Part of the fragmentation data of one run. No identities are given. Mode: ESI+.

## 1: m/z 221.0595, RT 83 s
107.062(44), 108.071(100), 160.091(6), 169.068(6), 170.078(13), 171.082(5), 185.085(84), 186.091(71), 187.096(10), 221.059(35)

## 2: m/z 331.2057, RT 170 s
329.190(100)

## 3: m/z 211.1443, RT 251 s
151.641(20), 168.204(13), 184.234(100), 185.239(10)

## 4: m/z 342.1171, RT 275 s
184.115(4), 212.110(12), 268.100(100), 269.104(21), 286.109(11), 314.086(8), 316.080(4), 319.100(5), 328.103(12), 332.058(5), 333.113(5), 334.099(4), 342.119(12)

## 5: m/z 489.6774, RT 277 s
268.100(8), 314.091(6), 319.098(6), 328.104(23), 333.115(43), 334.116(5), 342.121(100), 343.122(11), 489.679(13)

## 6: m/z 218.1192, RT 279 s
128.064(2), 131.083(2), 134.068(4), 144.083(6), 160.074(3), 162.094(63), 163.096(7), 171.106(3), 172.114(17), 173.122(2), 184.113(2), 188.104(16), 189.118(10), 190.096(17), 191.109(2), 200.111(7), 216.103(6), 218.121(100)

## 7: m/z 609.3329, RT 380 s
373.189(4), 609.342(100)

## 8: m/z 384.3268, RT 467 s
132.051(3), 344.327(5), 381.341(4), 382.406(10), 384.329(100)

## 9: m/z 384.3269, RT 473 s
122.065(3), 132.053(2), 340.389(2), 382.402(17), 384.331(100)

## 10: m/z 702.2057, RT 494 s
167.055(14), 207.034(17), 223.061(15), 225.053(34), 226.050(20), 267.003(15), 281.053(23), 285.012(57), 299.066(48), 300.065(16), 303.015(16), 341.021(38), 355.069(100), 356.075(37), 359.032(45), 360.032(13), 361.029(13), 429.079(13)

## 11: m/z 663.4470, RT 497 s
282.276(7), 327.069(6), 383.142(24), 384.172(10), 391.280(6), 439.204(31), 440.205(11), 441.182(4), 494.280(6), 495.267(100), 496.266(44), 497.271(11), 551.327(48), 552.342(16), 553.333(7), 607.386(12), 608.386(8), 609.389(8)

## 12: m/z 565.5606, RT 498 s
281.299(12), 282.283(100), 283.287(21), 299.304(15), 309.329(13), 310.313(96), 311.314(25), 327.341(11), 328.341(4)

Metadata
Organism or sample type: Mus musculus
Acquired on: micrOTOF-Q II
Preparation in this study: Heart tissue extracted into aqueous and organic phases; analysed by LC-MS on a micrOTOF-Q II.
Run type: standard
Strain: C3H/HeJ
Title: Determinants of Chagas disease progression
